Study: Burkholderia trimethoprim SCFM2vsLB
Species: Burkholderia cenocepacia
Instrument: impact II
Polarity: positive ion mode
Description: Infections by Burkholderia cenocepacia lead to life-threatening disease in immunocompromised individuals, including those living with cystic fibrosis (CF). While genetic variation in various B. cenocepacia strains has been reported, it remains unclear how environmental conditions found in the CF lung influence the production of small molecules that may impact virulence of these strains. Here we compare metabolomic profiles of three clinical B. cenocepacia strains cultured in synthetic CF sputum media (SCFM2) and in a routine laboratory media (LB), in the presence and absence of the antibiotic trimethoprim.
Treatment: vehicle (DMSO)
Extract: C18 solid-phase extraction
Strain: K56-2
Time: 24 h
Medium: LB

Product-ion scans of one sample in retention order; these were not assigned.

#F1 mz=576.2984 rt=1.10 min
M/Z	RelativeIntensity
70.0645	23
120.0806	11
155.0925	8
195.1129	4
210.0784	3
217.1188	45
226.1177	8
235.1183	15
245.1281	9
249.0978	4
259.1350	6
266.1249	17
314.1709	33
331.1605	12
363.1773	14
364.1803	3
428.2130	15
500.2354	3
576.2996	100

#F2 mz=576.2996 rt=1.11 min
M/Z	RelativeIntensity
70.0645	21
110.0708	14
120.0803	8
126.0546	5
155.0921	9
183.1486	5
217.1184	55
226.1182	5
235.1184	18
245.1278	6
249.0976	4
259.1351	7
266.1244	21
314.1706	45
331.1603	8
339.2032	3
363.1768	19
364.1794	3
391.1727	3
428.2134	10
500.2356	5
576.2996	100

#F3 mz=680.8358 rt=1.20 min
M/Z	RelativeIntensity
70.0643	4
110.0707	5
155.0920	4
210.0788	12
217.1176	26
244.1287	7
266.1240	11
314.1701	68
315.1736	12
363.1764	11
405.7221	5
419.7191	8
576.2991	100
678.3179	7

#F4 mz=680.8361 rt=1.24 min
M/Z	RelativeIntensity
110.0705	7
155.0919	4
210.0792	13
217.1175	26
244.1288	8
266.1234	13
296.1614	2
314.1703	73
363.1760	12
405.7195	5
417.1867	3
419.7190	5
435.1994	3
576.2993	100
678.3196	9

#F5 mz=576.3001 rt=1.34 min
M/Z	RelativeIntensity
70.0646	17
110.0707	12
120.0804	5
126.0544	3
155.0922	8
183.1490	5
195.1123	4
217.1181	49
226.1183	3
235.1186	18
245.1283	4
249.0979	5
259.1349	6
266.1241	21
314.1708	47
331.1609	6
363.1768	19
364.1805	3
391.1714	3
428.2137	7
500.2364	5
576.3004	100

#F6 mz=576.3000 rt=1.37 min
M/Z	RelativeIntensity
70.0648	18
110.0709	12
120.0806	6
126.0549	4
155.0925	9
183.1486	4
195.1129	4
217.1184	50
226.1185	5
235.1188	18
245.1281	5
249.0975	5
259.1348	8
266.1248	22
314.1708	45
331.1613	6
363.1776	19
364.1796	4
391.1730	3
428.2136	8
500.2381	5
576.3007	100

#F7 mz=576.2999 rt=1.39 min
M/Z	RelativeIntensity
70.0646	24
110.0709	13
120.0803	6
155.0920	8
183.1487	4
207.1240	3
217.1185	55
226.1183	6
235.1184	20
245.1283	5
249.0981	5
259.1349	6
266.1244	24
302.1515	3
314.1707	52
331.1613	9
363.1776	21
364.1800	4
391.1722	4
428.2134	11
500.2365	5
576.3000	100

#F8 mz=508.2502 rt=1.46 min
M/Z	RelativeIntensity
70.0648	5
110.0707	100
210.0803	7
232.0612	59
508.2507	71

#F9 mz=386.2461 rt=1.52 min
M/Z	RelativeIntensity
70.0646	82
84.0440	18
110.0708	63
127.0863	24
155.0892	27
166.0602	4
183.1497	3
199.1079	2
207.1227	4
215.1385	100
217.1180	16
219.1065	3
249.0986	5
259.1352	5
266.1243	17
268.1644	4
272.1599	21
296.1603	7
300.1457	3
363.1773	11
378.8667	10

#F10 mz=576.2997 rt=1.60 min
M/Z	RelativeIntensity
70.0645	25
110.0707	14
120.0800	9
126.0546	5
155.0919	9
183.1481	6
195.1120	3
217.1184	53
226.1180	7
235.1181	18
245.1279	8
249.0971	5
259.1348	6
266.1241	21
302.1498	4
314.1707	43
331.1604	10
363.1768	17
391.1713	3
428.2135	12
500.2361	4
576.2987	100

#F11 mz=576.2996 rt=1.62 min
M/Z	RelativeIntensity
70.0646	24
110.0710	14
120.0804	9
155.0926	9
183.1488	5
195.1125	4
217.1180	50
226.1178	7
235.1181	16
245.1280	7
249.0979	5
259.1342	7
266.1244	21
302.1501	3
314.1708	43
315.1732	8
331.1607	10
363.1773	18
364.1800	3
428.2135	14
500.2372	4
576.3000	100

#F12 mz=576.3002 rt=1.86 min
M/Z	RelativeIntensity
70.0646	21
110.0706	13
120.0806	9
155.0922	7
183.1495	4
195.1109	4
203.1020	2
217.1190	37
229.1548	15
235.1180	13
245.1288	7
259.1347	6
266.1243	14
280.0952	3
314.1703	32
331.1609	10
363.1775	13
428.2141	13
576.2996	100

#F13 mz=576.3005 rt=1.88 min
M/Z	RelativeIntensity
70.0647	23
110.0708	13
120.0804	11
126.0541	4
155.0924	8
183.1487	6
195.1121	3
207.1239	3
217.1189	48
229.1541	13
235.1181	16
245.1281	9
259.1348	5
266.1242	16
314.1707	33
331.1607	13
363.1773	11
428.2137	14
576.2986	100

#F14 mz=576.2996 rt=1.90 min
M/Z	RelativeIntensity
70.0648	25
110.0709	12
120.0806	11
155.0919	7
183.1483	5
195.1117	5
207.1233	3
217.1196	45
229.1542	11
235.1185	16
245.1280	8
249.0964	4
259.1345	5
266.1244	18
312.1910	2
314.1710	40
331.1614	12
332.1645	2
363.1775	14
428.2140	13
576.2996	100

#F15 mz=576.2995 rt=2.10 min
M/Z	RelativeIntensity
70.0648	20
120.0805	12
155.0924	7
195.1130	4
211.1450	3
217.1197	39
226.1184	6
235.1186	14
245.1293	10
249.0978	3
259.1345	4
266.1255	14
314.1701	34
363.1779	11
428.2151	15
576.2994	100

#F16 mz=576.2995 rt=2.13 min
M/Z	RelativeIntensity
70.0648	26
120.0806	13
155.0921	6
195.1126	5
210.0794	3
217.1185	44
226.1181	9
235.1188	15
245.1283	11
266.1247	14
314.1712	34
331.1608	13
363.1779	12
428.2152	17
576.2997	100

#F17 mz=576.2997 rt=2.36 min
M/Z	RelativeIntensity
70.0645	26
110.0704	12
120.0799	15
155.0914	8
195.1130	5
211.1445	4
217.1180	44
226.1184	8
235.1177	13
245.1271	8
249.0989	4
266.1241	17
314.1699	32
331.1593	13
363.1766	14
428.2137	12
576.2966	100

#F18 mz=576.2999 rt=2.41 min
M/Z	RelativeIntensity
70.0646	25
110.0710	14
155.0926	6
195.1132	5
211.1441	3
217.1198	44
226.1181	7
235.1191	15
245.1280	13
266.1248	14
314.1714	36
331.1610	14
363.1788	15
428.2157	15
576.2998	100

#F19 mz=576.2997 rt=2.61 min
M/Z	RelativeIntensity
70.0648	23
120.0804	14
183.1484	6
211.1435	4
217.1204	40
226.1193	7
235.1178	12
245.1278	8
266.1242	16
314.1707	28
331.1615	13
428.2132	15
576.2982	100

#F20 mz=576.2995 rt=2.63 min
M/Z	RelativeIntensity
70.0648	26
110.0711	15
155.0917	6
211.1424	4
217.1198	45
226.1187	9
235.1190	14
245.1284	9
266.1240	13
314.1712	32
331.1622	14
363.1782	11
428.2141	16
576.2997	100

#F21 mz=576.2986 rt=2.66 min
M/Z	RelativeIntensity
70.0646	21
110.0707	11
120.0803	12
155.0919	8
211.1442	6
217.1202	40
226.1190	8
235.1185	13
245.1284	10
251.1488	3
266.1238	14
314.1701	29
331.1617	14
428.2133	17
576.2990	100

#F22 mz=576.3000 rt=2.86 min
M/Z	RelativeIntensity
70.0648	25
110.0712	17
155.0932	6
183.1490	7
211.1443	6
217.1195	46
226.1181	9
235.1186	17
245.1281	10
266.1252	19
314.1711	35
331.1614	13
363.1776	13
428.2140	19
500.2356	4
576.3006	100

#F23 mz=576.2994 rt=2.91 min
M/Z	RelativeIntensity
70.0644	27
110.0708	12
120.0802	16
155.0913	8
211.1437	6
216.0966	4
217.1188	49
226.1172	7
235.1178	12
245.1283	9
259.1331	6
266.1234	16
314.1698	34
315.1728	7
331.1597	15
363.1766	13
428.2134	20
576.2971	100

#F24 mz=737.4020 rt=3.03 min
M/Z	RelativeIntensity
86.0596	12
113.0699	3
131.0816	11
219.0601	4
229.1620	3
244.0933	3
247.1761	17
273.1815	3
334.2080	15
359.1178	2
404.2030	3
465.2299	15
737.4028	100

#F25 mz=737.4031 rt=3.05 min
M/Z	RelativeIntensity
86.0597	12
113.0709	4
131.0807	9
191.0649	2
218.1128	3
229.1637	4
244.0924	5
247.1758	16
255.1703	2
273.1801	3
334.2080	18
359.1204	3
465.2298	14
737.4020	100

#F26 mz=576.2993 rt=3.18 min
M/Z	RelativeIntensity
70.0643	27
110.0709	19
120.0802	15
155.0906	8
183.1484	12
211.1437	16
215.1371	5
217.1183	41
223.1550	16
226.1176	8
235.1181	10
245.1272	12
251.1491	11
266.1240	11
314.1696	26
331.1603	19
385.2438	3
428.2127	17
576.2972	100

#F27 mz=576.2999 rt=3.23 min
M/Z	RelativeIntensity
70.0645	30
110.0709	19
120.0805	15
126.0551	5
155.0900	7
183.1487	17
195.1125	4
211.1438	21
215.1389	6
217.1200	44
223.1548	24
226.1185	11
235.1182	11
245.1282	10
251.1498	16
266.1238	15
314.1707	32
331.1612	16
363.1776	9
428.2140	20
576.2982	100

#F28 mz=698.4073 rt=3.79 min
M/Z	RelativeIntensity
70.0647	24
86.0957	3
143.1178	9
171.1123	15
183.1485	64
199.1074	14
211.1434	73
215.1387	13
217.1177	78
228.1707	3
257.1132	2
268.1650	20
294.1806	17
300.1547	5
312.1913	60
318.1655	32
365.2177	3
383.2289	6
464.2855	2
482.2967	35
528.3022	26
698.4066	100

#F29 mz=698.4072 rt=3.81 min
M/Z	RelativeIntensity
70.0648	28
72.0803	2
86.0963	3
143.1176	11
171.1127	14
183.1489	68
199.1072	12
211.1437	81
215.1387	13
217.1180	79
229.1543	2
257.1120	2
268.1656	25
294.1812	19
300.1542	6
312.1912	66
318.1653	33
365.2188	4
383.2277	6
482.2962	35
528.3024	27
698.4072	100

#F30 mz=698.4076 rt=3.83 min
M/Z	RelativeIntensity
70.0649	29
86.0961	3
129.1015	2
143.1181	8
171.1126	15
183.1493	63
199.1079	13
211.1445	71
215.1393	12
217.1185	73
229.1566	3
257.1142	2
268.1662	23
294.1822	15
312.1926	67
318.1670	32
365.2205	4
383.2306	5
482.2986	34
528.3041	23
698.4102	100

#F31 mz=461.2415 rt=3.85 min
M/Z	RelativeIntensity
70.0649	34
101.0707	4
110.0712	22
126.0547	2
157.0970	14
169.1331	4
178.1338	6
197.1284	11
205.1003	7
223.1557	9
229.1547	100
251.1508	11
263.1396	12
360.1921	10
459.2605	12

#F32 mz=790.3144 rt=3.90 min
M/Z	RelativeIntensity
70.0647	2
110.0709	10
147.0766	2
209.1402	13
211.1446	4
237.1348	17
244.1291	32
247.1772	4
301.0953	8
332.2082	13
350.2194	10
357.1105	3
370.1165	3
388.1274	8
427.1188	4
457.1265	20
576.3530	3
788.3208	5
790.3162	100

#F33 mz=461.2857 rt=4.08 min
M/Z	RelativeIntensity
70.0649	27
72.0805	2
86.0963	4
98.0601	4
110.0713	100
111.0743	5
138.0663	6
169.1336	6
178.1341	30
183.1496	5
197.1286	13
206.1292	5
223.1557	40
229.1551	6
251.1505	45
263.1396	18
330.1939	3
360.1924	12
433.2933	6
459.2605	15
461.2874	52

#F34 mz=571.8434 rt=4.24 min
M/Z	RelativeIntensity
70.0649	17
110.0714	6
136.0760	8
169.1340	9
183.1495	10
197.1291	5
211.1446	12
223.1562	14
229.1551	100
235.1446	6
244.1296	56
251.1502	11
310.2125	5
326.2080	4
440.2516	5
491.2879	19

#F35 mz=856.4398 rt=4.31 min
M/Z	RelativeIntensity
70.0646	3
155.0808	11
186.1232	14
214.1181	7
247.1279	6
256.1292	7
284.1233	100
369.2124	30
383.1918	3
397.2073	52
398.2108	10
468.2818	7
496.2763	13
497.2790	3
610.3195	2
643.3286	17
856.4391	97

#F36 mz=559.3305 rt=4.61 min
M/Z	RelativeIntensity
70.0647	21
72.0805	4
98.0596	3
126.0546	4
171.1489	5
195.1127	2
263.1388	53
296.1962	2
360.1912	100

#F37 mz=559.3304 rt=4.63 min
M/Z	RelativeIntensity
70.0646	22
72.0802	4
98.0598	3
126.0546	5
171.1488	5
183.1487	3
195.1122	2
199.1440	2
263.1385	54
296.1961	2
360.1909	100
559.3322	3

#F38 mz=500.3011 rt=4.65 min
M/Z	RelativeIntensity
70.0646	84
110.0710	55
120.0805	8
129.1019	4
136.0754	6
169.1331	52
185.1647	32
197.1283	22
213.1600	35
230.1134	60
235.1183	6
245.1288	5
328.2221	8
363.1771	16
394.2260	100
498.3268	22
500.3011	32

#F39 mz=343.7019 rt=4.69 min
M/Z	RelativeIntensity
70.0649	100
71.0681	5
86.0964	2
112.0870	18
115.0865	2
120.0806	6
127.0864	9
140.0818	3
142.0974	5
155.0815	9
157.1083	5
169.1086	23
183.1490	3
186.1351	11
197.1036	9
214.1302	29
217.1340	5
229.1547	80
230.1578	9
278.1557	7
311.1833	5

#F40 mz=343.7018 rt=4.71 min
M/Z	RelativeIntensity
70.0648	100
71.0681	6
112.0869	19
115.0869	2
120.0807	7
127.0865	9
140.0820	3
142.0975	5
155.0814	9
157.1082	5
169.1085	24
186.1351	13
197.1036	11
214.1301	30
217.1340	5
229.1546	85
230.1577	10
278.1559	9
311.1826	5

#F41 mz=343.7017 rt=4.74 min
M/Z	RelativeIntensity
70.0648	100
71.0681	5
112.0869	20
115.0864	3
120.0807	7
127.0867	8
140.0819	3
142.0970	5
155.0817	9
169.1085	21
183.1491	2
186.1349	13
197.1034	10
214.1299	31
217.1337	6
229.1548	82
230.1583	10
278.1556	8
311.1833	4

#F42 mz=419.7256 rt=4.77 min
M/Z	RelativeIntensity
70.0648	54
86.0965	4
120.0806	4
127.0865	5
133.0608	5
155.0815	25
183.1492	13
213.0873	10
217.1338	16
230.1135	100
240.1700	4
245.1285	10
252.1346	5
337.2232	8
365.2181	13
399.2031	3

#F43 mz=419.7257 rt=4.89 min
M/Z	RelativeIntensity
70.0648	48
86.0962	3
120.0804	4
127.0865	5
133.0605	5
155.0813	26
183.1491	11
213.0872	9
217.1336	16
230.1135	100
240.1711	4
245.1286	11
252.1345	5
337.2233	8
365.2183	16
399.2037	3

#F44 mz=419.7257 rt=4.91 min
M/Z	RelativeIntensity
70.0649	49
86.0962	3
120.0810	4
127.0867	5
133.0607	5
155.0813	25
183.1488	13
213.0869	10
217.1336	17
230.1134	100
240.1705	4
245.1286	11
252.1349	5
337.2235	8
365.2179	14
399.2029	3

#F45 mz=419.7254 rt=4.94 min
M/Z	RelativeIntensity
70.0648	48
86.0964	3
120.0807	4
127.0862	5
133.0607	5
155.0813	26
183.1490	12
213.0873	10
217.1336	17
230.1133	100
240.1707	4
245.1287	10
252.1346	5
337.2237	7
365.2184	14
399.2027	3

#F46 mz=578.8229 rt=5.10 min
M/Z	RelativeIntensity
70.0647	16
120.0808	5
127.0865	13
155.0813	27
183.1497	3
217.1334	9
229.1544	100
245.1285	8
252.1348	2
270.1463	2
286.1765	13
302.1499	5
337.2214	2
383.2289	22
530.2970	47

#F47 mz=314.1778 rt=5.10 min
M/Z	RelativeIntensity
70.0648	100
120.0808	17
155.0815	8
217.1333	30
245.1291	21

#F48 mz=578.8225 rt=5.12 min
M/Z	RelativeIntensity
70.0648	15
120.0803	6
127.0862	12
155.0809	30
183.1480	3
217.1332	10
229.1543	100
245.1285	7
252.1339	2
284.1396	3
286.1762	12
302.1490	5
376.2229	2
383.2292	23
399.2035	2
530.2972	44

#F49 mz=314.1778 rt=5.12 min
M/Z	RelativeIntensity
70.0647	100
120.0808	16
217.1331	28
245.1284	22

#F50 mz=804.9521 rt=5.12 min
M/Z	RelativeIntensity
70.0647	4
155.0810	13
215.1388	2
229.1543	100
245.1284	2
274.1548	3
302.1504	9
308.1967	5
325.1882	2
376.2232	7
399.2021	3
527.2829	7
530.2974	95
638.3500	5

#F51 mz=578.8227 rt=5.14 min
M/Z	RelativeIntensity
70.0648	13
127.0866	12
155.0814	27
183.1494	3
217.1335	9
229.1545	100
245.1280	7
252.1333	2
286.1759	13
302.1504	5
337.2234	2
376.2227	2
383.2290	22
530.2966	47

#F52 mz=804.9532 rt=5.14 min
M/Z	RelativeIntensity
70.0647	3
155.0815	12
229.1546	100
274.1546	3
302.1503	10
308.1961	5
376.2235	6
399.2034	3
409.2449	3
527.2822	4
530.2977	97
638.3502	4

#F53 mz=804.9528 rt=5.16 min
M/Z	RelativeIntensity
70.0646	3
155.0813	14
229.1544	100
230.1575	13
274.1545	3
284.1387	2
302.1497	10
308.1969	4
376.2234	7
399.2017	3
409.2453	3
527.2817	3
530.2972	97
638.3506	4

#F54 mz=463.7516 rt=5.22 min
M/Z	RelativeIntensity
70.0648	36
84.0441	8
101.0706	4
110.0707	7
120.0806	10
126.0548	4
148.0598	3
169.1334	9
197.1284	10
217.1331	13
223.1545	3
227.1020	4
245.1131	100
294.1806	2
342.1815	7
373.1699	2
427.2687	2

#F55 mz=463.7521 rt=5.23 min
M/Z	RelativeIntensity
70.0648	33
84.0442	7
101.0708	4
110.0706	3
120.0805	11
126.0547	4
169.1334	8
197.1282	12
217.1331	12
223.1540	2
227.1032	4
245.1133	100
342.1814	6
358.2122	2
427.2715	2
455.2631	4

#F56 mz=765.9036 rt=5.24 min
M/Z	RelativeIntensity
70.0646	5
127.0860	4
155.0809	16
169.1329	3
213.1591	5
229.1543	100
230.1579	13
244.1286	41
261.1232	4
275.1865	5
302.1494	8
310.2127	4
337.2234	7
365.2186	10
376.2231	6
399.2014	3
440.2496	8
530.2969	79
594.3256	7

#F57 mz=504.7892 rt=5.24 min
M/Z	RelativeIntensity
70.0647	34
133.0612	4
230.1134	100
339.2029	6

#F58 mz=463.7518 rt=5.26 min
M/Z	RelativeIntensity
70.0649	34
84.0442	7
101.0710	4
110.0708	2
120.0806	9
126.0540	4
169.1339	7
197.1284	10
217.1336	12
227.1015	4
245.1133	100
294.1814	2
342.1810	8
373.1709	2
441.2483	2
455.2629	4
463.7520	3

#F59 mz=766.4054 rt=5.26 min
M/Z	RelativeIntensity
70.0646	5
127.0857	6
155.0811	15
183.1491	3
213.1591	4
229.1542	100
230.1576	12
244.1289	24
261.1226	3
275.1862	5
302.1504	8
310.2137	3
337.2231	8
362.2180	3
365.2179	8
376.2236	6
399.2023	3
440.2498	5
530.2967	83
594.3231	7
766.4161	13

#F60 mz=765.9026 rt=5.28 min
M/Z	RelativeIntensity
70.0647	6
127.0861	4
155.0815	16
183.1488	3
213.1606	3
229.1543	100
230.1583	12
244.1291	19
261.1225	3
275.1863	4
302.1501	9
310.2115	2
337.2238	9
362.2191	3
365.2181	10
376.2234	5
399.2026	3
440.2509	4
530.2970	93
594.3251	9

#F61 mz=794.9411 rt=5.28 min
M/Z	RelativeIntensity
155.0809	11
229.1543	100
274.1554	2
302.1492	9
376.2228	6
399.2024	3
530.2967	66

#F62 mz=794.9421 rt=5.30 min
M/Z	RelativeIntensity
127.0869	3
155.0813	12
229.1545	100
274.1546	2
302.1501	9
376.2229	7
399.2027	2
530.2972	68

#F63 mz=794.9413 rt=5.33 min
M/Z	RelativeIntensity
120.0806	3
155.0812	12
229.1543	100
274.1547	2
302.1499	8
376.2231	7
399.2039	3
530.2972	68
